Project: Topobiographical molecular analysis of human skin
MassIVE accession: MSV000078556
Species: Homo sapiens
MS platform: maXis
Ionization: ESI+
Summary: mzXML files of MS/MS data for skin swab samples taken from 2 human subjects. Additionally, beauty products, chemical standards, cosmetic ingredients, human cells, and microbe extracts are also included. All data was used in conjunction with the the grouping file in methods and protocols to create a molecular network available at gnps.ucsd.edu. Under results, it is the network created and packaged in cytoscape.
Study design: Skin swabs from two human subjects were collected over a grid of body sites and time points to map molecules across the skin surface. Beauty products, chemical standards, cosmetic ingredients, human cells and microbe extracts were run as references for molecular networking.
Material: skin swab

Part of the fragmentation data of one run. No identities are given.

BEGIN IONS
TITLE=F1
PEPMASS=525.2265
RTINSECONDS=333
95.0814 61
127.0745 70
163.0765 73
185.1295 100
213.0437 61
375.2464 93
471.3423 77
473.3725 80
475.3769 75
523.3232 86
END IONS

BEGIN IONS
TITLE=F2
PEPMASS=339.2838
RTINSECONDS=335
133.1064 3
139.0109 3
193.0525 3
205.1544 4
299.1589 4
301.2171 3
317.1762 5
337.0023 3
337.1040 100
337.2349 4
END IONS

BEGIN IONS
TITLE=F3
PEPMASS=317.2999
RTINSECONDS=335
105.0335 31
106.0369 8
141.1303 7
149.0596 100
150.0618 24
151.0658 9
155.1074 7
179.1404 10
263.2359 8
281.2505 7
END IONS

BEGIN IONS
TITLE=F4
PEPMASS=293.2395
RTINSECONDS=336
135.0842 31
147.1151 49
151.1086 68
163.0738 33
177.1259 56
204.0907 32
223.1323 100
275.1979 90
276.2137 41
277.2188 41
END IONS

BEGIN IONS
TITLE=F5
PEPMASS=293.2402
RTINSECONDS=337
95.0499 13
133.0996 10
151.1120 100
159.1143 11
177.1275 13
247.1979 9
275.1969 20
276.2036 11
277.2127 12
291.1931 11
END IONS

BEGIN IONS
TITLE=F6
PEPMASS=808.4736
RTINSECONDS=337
129.0700 44
133.0996 44
143.0876 39
155.0861 32
209.1314 34
311.1973 43
371.2211 33
431.2419 34
731.3481 100
732.3566 56
END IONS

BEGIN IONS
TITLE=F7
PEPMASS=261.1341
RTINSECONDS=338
155.1070 92
157.1068 81
179.1375 100
181.1231 81
196.0924 88
220.9900 85
224.1700 92
241.1603 100
245.1537 92
259.2790 88
END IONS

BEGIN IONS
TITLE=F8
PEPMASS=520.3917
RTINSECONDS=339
104.1069 34
105.0342 28
117.0892 32
124.9999 16
163.0751 100
164.0798 13
184.0723 46
207.0626 14
221.1188 15
323.1482 14
END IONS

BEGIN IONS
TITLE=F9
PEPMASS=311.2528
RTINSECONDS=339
96.8950 7
107.0480 10
109.0999 8
153.1371 8
211.1330 11
223.1084 6
275.1950 8
293.2106 100
294.2120 46
309.1562 6
END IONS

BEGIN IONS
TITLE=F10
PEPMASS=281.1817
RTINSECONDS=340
107.0498 78
123.0417 69
128.0565 32
133.0646 100
171.1162 32
187.1089 50
199.0764 38
211.0740 98
225.0893 67
239.1053 55
END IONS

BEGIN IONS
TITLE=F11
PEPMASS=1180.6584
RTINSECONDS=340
155.0871 64
169.1013 71
195.1189 55
205.0905 57
243.1155 65
341.2232 57
563.2975 82
1005.4246 73
1065.4469 100
1125.4720 86
END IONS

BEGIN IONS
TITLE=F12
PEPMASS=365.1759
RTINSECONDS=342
109.0293 32
120.0969 29
165.0782 28
181.0695 28
201.1275 32
238.1252 29
253.1438 41
294.0991 33
363.1547 100
363.2366 46
END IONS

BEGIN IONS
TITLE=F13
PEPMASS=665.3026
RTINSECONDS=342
325.0933 5
333.1806 7
337.1036 69
338.1046 6
351.1197 100
352.1199 20
353.1157 6
361.2475 6
457.3415 5
663.4044 6
END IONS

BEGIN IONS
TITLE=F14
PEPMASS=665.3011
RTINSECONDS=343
275.1952 4
337.1042 79
338.1049 25
351.1192 100
352.1222 27
353.1284 5
364.6757 4
460.2716 5
663.3424 8
663.4178 5
END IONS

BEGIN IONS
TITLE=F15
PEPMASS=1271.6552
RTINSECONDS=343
325.1980 34
409.2486 42
529.2875 37
911.4005 36
1031.4434 59
1091.4703 76
1151.4888 100
1152.4955 65
1211.5070 69
1212.5020 70
END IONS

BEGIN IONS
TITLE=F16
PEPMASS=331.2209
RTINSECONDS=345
105.0331 16
109.0626 4
121.0995 4
149.0591 100
150.0631 17
179.0019 4
239.2373 8
248.1075 6
314.2664 4
329.2130 9
END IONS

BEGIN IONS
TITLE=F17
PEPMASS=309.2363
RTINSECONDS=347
125.0929 10
153.0919 11
163.0745 11
165.0914 23
193.1227 13
245.1884 21
263.1993 18
273.1843 17
291.1953 100
292.1969 20
END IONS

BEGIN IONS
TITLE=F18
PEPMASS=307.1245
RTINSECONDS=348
105.0338 10
125.0948 11
153.0906 14
163.0746 57
165.0909 22
191.1043 9
245.1907 12
263.1994 14
291.1950 100
292.1945 14
END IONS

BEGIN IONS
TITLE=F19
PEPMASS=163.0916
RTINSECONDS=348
105.0334 100
106.0366 8
110.9750 4
116.0590 5
135.0797 4
145.0125 4
161.1373 5
END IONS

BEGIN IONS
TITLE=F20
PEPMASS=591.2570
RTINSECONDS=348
105.0336 29
145.1035 13
227.1238 13
307.0931 100
308.0961 26
323.2186 10
543.3583 11
589.3034 10
589.3699 12
589.4034 26
END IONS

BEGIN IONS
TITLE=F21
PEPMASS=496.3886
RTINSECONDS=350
98.9833 20
104.1067 54
125.0015 35
139.1109 15
184.0726 100
261.1099 15
275.1622 16
337.1013 24
478.3249 40
479.3351 15
END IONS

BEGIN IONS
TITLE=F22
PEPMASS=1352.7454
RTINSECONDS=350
221.1294 43
556.3196 56
675.3490 58
1057.4559 64
1117.4896 45
1118.4777 59
1177.4955 58
1237.5094 68
1297.5515 100
1298.5408 83
END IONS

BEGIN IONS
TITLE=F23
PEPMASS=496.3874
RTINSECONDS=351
104.1080 59
125.0016 20
139.0743 23
184.0735 100
185.0799 24
233.0745 29
261.1053 32
313.1594 22
461.2864 51
478.3286 40
END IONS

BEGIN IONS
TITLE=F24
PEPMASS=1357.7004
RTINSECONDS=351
1117.4867 85
1118.4908 37
1177.4995 70
1178.5133 51
1237.5222 100
1238.5208 41
1297.5458 99
1298.5577 82
1353.6143 33
1354.6355 28
END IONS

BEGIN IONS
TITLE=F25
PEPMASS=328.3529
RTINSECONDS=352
149.0610 11
265.2595 3
280.2995 4
281.3066 5
292.2937 7
293.2078 4
293.2806 4
310.3111 100
311.3134 28
312.3140 3
END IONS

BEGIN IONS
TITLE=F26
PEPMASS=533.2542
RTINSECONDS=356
105.0331 28
163.0738 13
237.0434 5
341.0700 5
362.1276 100
363.1272 8
503.1377 23
504.1389 7
505.1220 4
531.3646 19
END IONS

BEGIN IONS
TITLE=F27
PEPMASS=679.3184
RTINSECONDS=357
143.0867 4
333.2081 5
335.2175 5
336.2198 3
337.1051 100
338.1072 17
339.1133 4
365.1366 49
366.1429 8
367.1415 4
END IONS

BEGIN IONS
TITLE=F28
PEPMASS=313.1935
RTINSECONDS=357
105.0338 63
113.0562 14
122.0111 9
149.0602 100
150.0629 11
201.0376 20
213.1143 28
257.0970 37
258.0988 11
295.2290 11
END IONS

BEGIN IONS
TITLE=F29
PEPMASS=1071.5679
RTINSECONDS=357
195.1164 69
247.1421 72
329.2260 71
389.2441 95
390.2445 71
591.2938 100
711.3365 96
1068.5273 88
1068.5717 81
1069.4813 75
END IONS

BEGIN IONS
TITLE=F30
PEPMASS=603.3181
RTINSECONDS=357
228.1318 11
257.0946 12
261.1117 67
262.1167 11
291.1975 11
295.2283 19
337.0976 12
365.1367 100
366.1383 24
601.3682 25
END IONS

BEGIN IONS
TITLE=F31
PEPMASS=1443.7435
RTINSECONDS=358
337.1886 28
1263.5262 34
1264.5575 34
1323.5532 49
1324.5685 32
1325.5907 28
1383.5863 79
1384.5852 100
1385.5914 31
1439.6525 34
END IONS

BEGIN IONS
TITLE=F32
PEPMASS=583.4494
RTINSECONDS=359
133.0927 48
198.1635 48
253.1405 53
267.1557 89
426.8848 55
433.8888 53
574.8796 100
575.3901 82
581.3295 79
581.3638 94
END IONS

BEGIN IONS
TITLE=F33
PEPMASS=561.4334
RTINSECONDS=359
133.0849 48
147.0836 46
177.1207 36
227.1296 37
277.2160 42
509.9989 46
552.8678 75
553.3693 100
555.3367 60
559.3249 46
END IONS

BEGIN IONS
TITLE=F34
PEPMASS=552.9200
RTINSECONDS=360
105.0332 16
149.0589 100
150.0631 17
193.0868 45
194.0889 9
341.1020 48
342.1045 9
343.1089 5
385.1301 4
551.3397 4
END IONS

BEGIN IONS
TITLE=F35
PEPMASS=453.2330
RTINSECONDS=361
106.0355 84
133.0859 82
134.0900 78
147.0798 80
188.1036 76
221.1376 78
233.1908 80
272.1525 62
277.2131 90
451.2686 100
END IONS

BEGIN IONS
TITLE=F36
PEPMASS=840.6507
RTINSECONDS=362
121.0677 59
121.1101 37
133.0652 38
177.1269 46
207.9263 39
233.1897 100
429.2547 49
705.9335 39
823.5311 65
824.5586 58
END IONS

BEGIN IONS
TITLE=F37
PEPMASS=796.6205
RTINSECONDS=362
119.0499 36
121.0641 51
147.0797 46
159.1168 67
193.1050 28
233.1918 39
277.2122 32
475.4789 29
779.5163 100
781.5084 35
END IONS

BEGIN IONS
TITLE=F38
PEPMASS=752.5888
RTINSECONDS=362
119.0498 27
121.0645 57
233.1911 81
365.1280 35
394.1946 36
454.2258 28
514.7473 35
735.4916 100
736.4865 30
749.4407 34
END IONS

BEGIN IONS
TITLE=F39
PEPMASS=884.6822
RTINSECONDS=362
105.0653 86
130.0707 83
131.0840 79
133.0606 86
199.1221 97
201.0543 86
353.2205 86
387.1639 83
623.2775 86
884.6930 100
END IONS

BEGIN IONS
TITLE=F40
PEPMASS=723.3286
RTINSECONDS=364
379.1483 3
381.1103 100
382.1118 22
383.1075 12
384.7106 3
549.3019 2
552.7652 2
END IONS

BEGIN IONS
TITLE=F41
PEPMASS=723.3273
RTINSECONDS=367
245.1225 2
362.1249 3
365.1345 4
379.1497 5
381.1100 100
382.1130 23
383.1076 11
384.1143 4
415.2355 2
533.3243 2
END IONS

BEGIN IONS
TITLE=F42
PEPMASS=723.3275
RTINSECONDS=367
381.1099 100
382.1142 25
383.1095 13
384.1125 4
END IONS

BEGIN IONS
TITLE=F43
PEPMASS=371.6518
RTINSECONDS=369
105.0336 69
106.0360 12
148.9876 6
163.0755 100
164.0770 6
295.0310 6
309.0986 7
311.0997 8
354.2638 6
370.1154 50
END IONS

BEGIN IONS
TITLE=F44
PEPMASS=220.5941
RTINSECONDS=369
105.0344 69
160.9906 38
163.0752 47
178.9980 44
191.0549 15
197.0113 30
200.0561 36
209.0643 100
210.0648 14
218.0701 47
END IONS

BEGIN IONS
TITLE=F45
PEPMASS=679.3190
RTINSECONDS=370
337.1042 36
337.2038 3
338.1087 7
339.1081 2
365.1352 100
366.1400 23
367.1411 5
END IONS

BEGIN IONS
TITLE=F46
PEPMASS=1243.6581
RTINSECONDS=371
441.2792 60
823.3847 100
885.4173 73
943.4233 77
1003.4432 52
1063.4683 69
1123.4940 69
1124.5049 80
1183.5221 63
1184.5011 88
END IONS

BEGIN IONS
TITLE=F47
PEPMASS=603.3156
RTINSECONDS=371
166.0247 5
261.1091 25
262.1135 7
365.1370 100
366.1389 29
367.1382 11
427.2177 6
451.2513 6
601.2905 9
601.3438 5
END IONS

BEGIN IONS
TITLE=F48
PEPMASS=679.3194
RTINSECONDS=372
143.1110 3
228.1257 2
337.1039 43
337.2038 4
338.1112 17
365.1355 100
366.1388 27
367.1398 5
381.2011 2
677.3870 3
END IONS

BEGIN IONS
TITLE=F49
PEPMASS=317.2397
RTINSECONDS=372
97.1045 8
105.0342 27
106.0376 9
110.9792 8
149.0596 100
150.0647 17
207.0527 8
211.1700 14
221.1880 8
245.2272 19
END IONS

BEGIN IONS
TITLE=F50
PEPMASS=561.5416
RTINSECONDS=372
95.0863 84
133.0996 100
134.1039 47
135.1120 63
188.0981 49
207.0727 47
293.2439 75
359.2285 77
365.1411 96
559.3275 93
END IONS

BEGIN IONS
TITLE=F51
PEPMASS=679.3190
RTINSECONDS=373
105.0714 2
335.1270 2
336.1320 2
337.1041 33
337.2093 4
338.1086 8
365.1360 100
366.1405 20
367.1451 4
381.1249 2
END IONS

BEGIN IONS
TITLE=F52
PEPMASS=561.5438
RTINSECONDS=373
135.1166 100
137.0976 69
159.1093 83
161.0489 52
249.1201 52
261.1060 62
321.2778 73
329.7129 52
353.2840 54
543.4760 87
END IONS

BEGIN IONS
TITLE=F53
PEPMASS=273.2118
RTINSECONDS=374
142.0787 29
182.1055 34
188.8488 30
197.1306 50
199.1164 30
210.1052 39
225.1268 89
226.1347 32
255.1719 100
256.1773 45
END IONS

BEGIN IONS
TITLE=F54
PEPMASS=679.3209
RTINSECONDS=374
337.1033 32
337.2046 4
338.1070 6
339.1109 2
365.1357 100
366.1414 27
367.1392 4
471.3441 3
676.7989 4
677.2740 3
END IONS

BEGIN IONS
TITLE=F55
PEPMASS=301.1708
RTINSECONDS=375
102.0626 25
135.1189 27
149.1309 38
153.1248 25
169.0539 45
245.0773 100
245.2383 31
263.0862 32
285.2366 34
291.1139 25
END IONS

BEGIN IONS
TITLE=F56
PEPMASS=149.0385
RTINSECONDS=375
105.0342 100
105.8575 21
106.0110 19
107.0474 21
108.0392 20
119.9684 22
121.0278 89
130.0095 25
END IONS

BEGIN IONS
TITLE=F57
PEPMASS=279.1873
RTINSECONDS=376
114.0775 3
121.0278 12
137.1348 3
141.0910 4
149.0234 100
150.0249 13
167.0328 6
223.0905 4
245.2289 5
263.2349 4
END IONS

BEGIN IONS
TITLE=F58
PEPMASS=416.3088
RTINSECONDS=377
105.0713 8
151.0952 18
152.1048 8
169.0874 8
215.1731 8
319.2839 100
320.2874 22
397.3043 8
398.4019 9
414.3545 10
END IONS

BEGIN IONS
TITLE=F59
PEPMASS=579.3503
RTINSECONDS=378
147.1150 7
177.1075 6
301.1408 100
302.1452 18
303.1455 7
338.1070 10
397.2168 8
542.3295 6
576.3973 5
577.3335 8
END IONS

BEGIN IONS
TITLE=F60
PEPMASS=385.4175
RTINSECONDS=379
109.0314 11
161.1346 11
163.0765 19
277.0122 10
278.0126 10
297.1793 10
324.3242 100
325.3296 21
326.3312 13
383.1986 35
END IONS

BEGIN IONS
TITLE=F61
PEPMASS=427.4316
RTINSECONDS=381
119.1053 6
155.1044 6
207.1356 6
266.2771 5
279.0114 5
324.3253 100
325.3282 19
326.3335 5
409.2620 7
411.3160 6
END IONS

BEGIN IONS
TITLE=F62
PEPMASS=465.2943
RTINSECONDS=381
195.1232 8
208.8504 9
261.9342 8
367.2240 9
381.1195 9
385.2934 100
386.2937 44
401.1621 11
463.2949 10
465.3002 10
END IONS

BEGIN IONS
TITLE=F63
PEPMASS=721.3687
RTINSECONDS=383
133.0849 11
291.2280 9
320.1824 9
365.1360 81
366.1393 28
379.1523 100
380.1553 17
689.4317 8
705.4699 15
719.4244 12
END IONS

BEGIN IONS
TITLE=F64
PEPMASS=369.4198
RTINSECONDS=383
105.0326 57
107.0494 49
128.0670 40
171.0841 40
324.3236 47
327.1962 100
338.1821 40
345.2041 47
367.1396 81
367.2696 49
END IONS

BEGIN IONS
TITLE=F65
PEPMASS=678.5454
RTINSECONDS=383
177.1182 9
247.2109 9
261.1592 9
337.1041 64
338.1041 14
365.1365 100
366.1404 19
379.1528 34
381.1538 11
661.4531 12
END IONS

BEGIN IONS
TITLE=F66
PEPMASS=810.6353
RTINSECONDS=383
147.0769 68
153.0927 65
183.0789 65
248.2177 68
329.2109 68
507.2119 78
656.3779 68
779.4913 68
793.5379 93
794.5444 100
END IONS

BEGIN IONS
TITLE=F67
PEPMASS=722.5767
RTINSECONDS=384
133.0867 12
247.2094 12
265.1621 11
365.1355 74
366.1358 11
379.1501 100
380.1535 18
383.1056 11
705.4808 43
706.4865 12
END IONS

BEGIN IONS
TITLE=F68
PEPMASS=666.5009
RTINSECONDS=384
98.9829 8
104.1064 6
124.9995 25
166.0650 7
184.0735 100
185.0745 11
221.1388 7
227.1207 6
365.1334 8
366.1398 5
END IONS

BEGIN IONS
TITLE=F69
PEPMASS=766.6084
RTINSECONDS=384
111.1195 55
177.1102 51
227.0608 53
247.2092 59
435.2847 65
560.5103 53
749.5075 100
750.5145 57
762.8173 63
763.4287 86
END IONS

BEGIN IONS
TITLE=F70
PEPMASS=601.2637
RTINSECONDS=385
105.0352 26
150.0638 18
233.0791 31
261.1063 23
319.2246 14
365.1346 100
422.3657 24
502.8107 21
586.4684 15
593.9110 19
END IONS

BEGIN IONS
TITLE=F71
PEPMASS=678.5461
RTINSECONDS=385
105.0679 8
247.2043 9
337.1043 44
338.1088 7
365.1339 100
366.1406 25
379.1504 22
380.1531 8
661.4506 26
662.4565 13
END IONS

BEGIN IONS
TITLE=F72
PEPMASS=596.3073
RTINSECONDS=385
105.0337 46
149.0600 60
150.0637 9
163.0739 100
193.0861 35
221.1180 10
341.1011 50
342.1063 10
369.1333 11
509.2579 11
END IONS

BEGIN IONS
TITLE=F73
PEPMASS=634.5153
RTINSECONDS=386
133.0848 20
177.1107 17
221.1363 17
247.2110 9
291.2297 10
337.1064 30
491.2852 12
617.4242 100
618.4261 30
619.4263 12
END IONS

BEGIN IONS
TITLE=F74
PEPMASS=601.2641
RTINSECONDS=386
177.1128 22
199.1237 21
261.1106 45
309.0839 24
365.1362 100
366.1423 32
422.3646 19
427.3081 20
593.9131 42
596.3782 22
END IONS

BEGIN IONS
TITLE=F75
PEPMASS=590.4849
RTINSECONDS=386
177.1124 14
209.1198 9
247.2092 14
292.2328 10
336.2653 9
365.1339 11
447.2540 19
573.3964 100
574.4043 29
575.4064 20
END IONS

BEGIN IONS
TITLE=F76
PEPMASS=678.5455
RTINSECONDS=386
147.0788 5
221.1347 6
265.1635 6
337.1038 60
338.1071 10
365.1355 100
366.1417 31
380.1458 8
661.4506 13
662.4492 7
END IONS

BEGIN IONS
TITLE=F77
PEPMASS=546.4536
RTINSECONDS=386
133.0844 26
177.1128 24
221.1393 15
291.2325 17
297.1718 19
335.2631 26
403.2306 27
404.2351 17
529.3712 100
530.3756 44
END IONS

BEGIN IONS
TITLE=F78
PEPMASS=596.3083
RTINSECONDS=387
105.0325 44
133.0841 32
149.0611 40
163.0747 100
177.1137 21
265.1715 25
347.1650 23
469.2341 23
509.2737 24
593.3582 30
END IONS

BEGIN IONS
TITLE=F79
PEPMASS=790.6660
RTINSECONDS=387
135.1050 29
167.2130 26
227.1626 30
417.6632 28
594.2950 28
717.5340 27
757.4993 32
771.5332 40
773.5535 46
788.5643 100
END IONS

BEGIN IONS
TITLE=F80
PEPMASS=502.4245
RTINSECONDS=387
177.1122 22
261.1133 17
359.2066 71
360.2064 15
407.3341 100
408.3419 33
424.3627 18
425.3687 18
485.3463 90
486.3476 32
END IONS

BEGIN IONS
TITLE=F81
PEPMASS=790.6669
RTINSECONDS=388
133.0850 66
279.1212 48
328.1768 48
351.1646 48
551.7845 57
619.3425 48
631.4352 46
646.8368 46
773.5605 73
788.5764 100
END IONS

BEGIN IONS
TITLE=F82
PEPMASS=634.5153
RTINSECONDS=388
133.0876 77
189.1004 37
243.1498 35
254.1351 52
335.1690 36
337.1083 68
367.2091 36
395.1824 44
454.3561 52
617.4292 100
END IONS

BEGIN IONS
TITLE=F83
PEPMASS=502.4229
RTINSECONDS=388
133.0852 29
147.0772 11
177.1116 17
359.2042 52
360.2090 12
407.3348 53
424.3564 13
485.3462 100
486.3512 38
487.3505 13
END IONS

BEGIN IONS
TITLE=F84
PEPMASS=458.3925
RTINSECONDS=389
91.0535 8
133.0882 10
165.0906 13
227.1314 8
247.2041 9
271.1552 8
315.1788 100
335.2497 8
441.3181 57
442.3237 16
END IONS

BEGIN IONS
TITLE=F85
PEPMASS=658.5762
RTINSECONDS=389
133.0829 27
177.1094 25
309.1881 20
365.1374 100
366.1390 22
471.3390 20
626.3807 20
639.4649 29
641.4808 52
656.4926 57
END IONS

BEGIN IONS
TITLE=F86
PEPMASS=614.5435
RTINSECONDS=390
133.0904 18
177.1112 32
221.1362 16
309.1928 22
319.2249 38
416.2661 16
595.4371 26
597.4557 100
598.4614 26
612.4647 32
END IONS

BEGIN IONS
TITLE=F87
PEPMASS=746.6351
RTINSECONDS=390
125.0933 10
171.0998 12
432.2712 12
483.3669 100
484.3714 52
485.3770 19
529.3203 9
729.5231 33
730.5366 12
744.5500 36
END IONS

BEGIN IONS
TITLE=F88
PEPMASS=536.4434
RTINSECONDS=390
133.0842 40
177.1097 24
527.8791 100
528.3794 82
528.8706 35
530.3522 61
530.8621 25
534.3362 29
534.8350 74
534.8751 29
END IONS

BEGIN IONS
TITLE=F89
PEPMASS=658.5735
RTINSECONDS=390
133.0848 35
283.1683 26
323.8469 20
365.1389 48
459.2792 34
605.4715 22
640.8175 23
641.4820 100
642.4850 39
656.4928 50
END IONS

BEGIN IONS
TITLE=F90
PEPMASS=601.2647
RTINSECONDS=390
105.0325 58
133.0856 29
149.0585 25
221.1397 30
233.0782 48
261.1089 34
365.1351 100
479.1723 32
502.8117 32
593.9169 52
END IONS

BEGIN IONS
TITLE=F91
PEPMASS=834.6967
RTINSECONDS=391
97.0692 43
131.0999 43
133.0876 44
156.0716 49
163.0763 56
177.1087 67
472.8073 41
551.2422 44
817.5783 100
818.5798 67
END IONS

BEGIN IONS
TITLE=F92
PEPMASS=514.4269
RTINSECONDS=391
177.1120 23
414.7567 27
497.3503 22
505.8592 100
506.3619 95
506.8658 31
508.3372 50
508.8368 30
512.4119 39
512.8234 21
END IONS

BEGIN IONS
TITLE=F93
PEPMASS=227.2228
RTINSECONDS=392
95.0869 27
97.1008 19
109.0999 22
121.1007 32
135.1164 40
139.1106 20
149.1326 30
191.1790 100
192.1847 33
209.1852 36
END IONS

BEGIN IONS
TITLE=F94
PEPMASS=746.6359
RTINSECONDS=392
97.1005 32
133.0852 25
177.1084 31
221.1457 36
265.1641 24
283.1600 27
483.3781 23
547.3121 31
729.5329 100
730.5410 43
END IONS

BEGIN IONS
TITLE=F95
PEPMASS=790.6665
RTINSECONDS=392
133.0844 43
143.0842 16
177.1116 29
337.1993 19
392.3176 18
499.2593 20
684.4031 25
773.5640 100
774.5728 37
775.5771 22
END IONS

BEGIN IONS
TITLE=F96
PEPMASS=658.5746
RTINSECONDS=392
145.1025 24
177.1112 45
316.2916 24
337.1055 30
451.3253 25
459.2776 29
639.4234 30
641.4793 100
642.4832 44
656.4977 52
END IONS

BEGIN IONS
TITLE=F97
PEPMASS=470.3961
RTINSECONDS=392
133.0852 17
370.7356 13
461.8348 100
462.3383 86
462.8415 24
464.3117 37
464.8195 18
465.3154 17
468.3018 17
468.3852 19
END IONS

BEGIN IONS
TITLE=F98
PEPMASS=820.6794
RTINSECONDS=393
117.0894 42
133.0878 37
149.0944 38
193.1188 37
315.2959 41
751.5263 37
803.5755 100
804.5845 36
817.5908 66
818.5916 49
END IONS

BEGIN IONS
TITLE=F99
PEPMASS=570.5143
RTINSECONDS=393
133.0864 24
149.0604 12
177.1123 33
221.1394 21
315.2895 13
371.2247 41
551.4168 12
553.4307 100
554.4381 22
555.4369 16
END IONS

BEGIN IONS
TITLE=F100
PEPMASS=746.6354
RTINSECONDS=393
133.0844 93
219.1228 56
245.1299 46
271.2621 39
428.1513 40
547.3375 45
696.4667 40
729.5333 100
730.5328 77
744.5423 64
END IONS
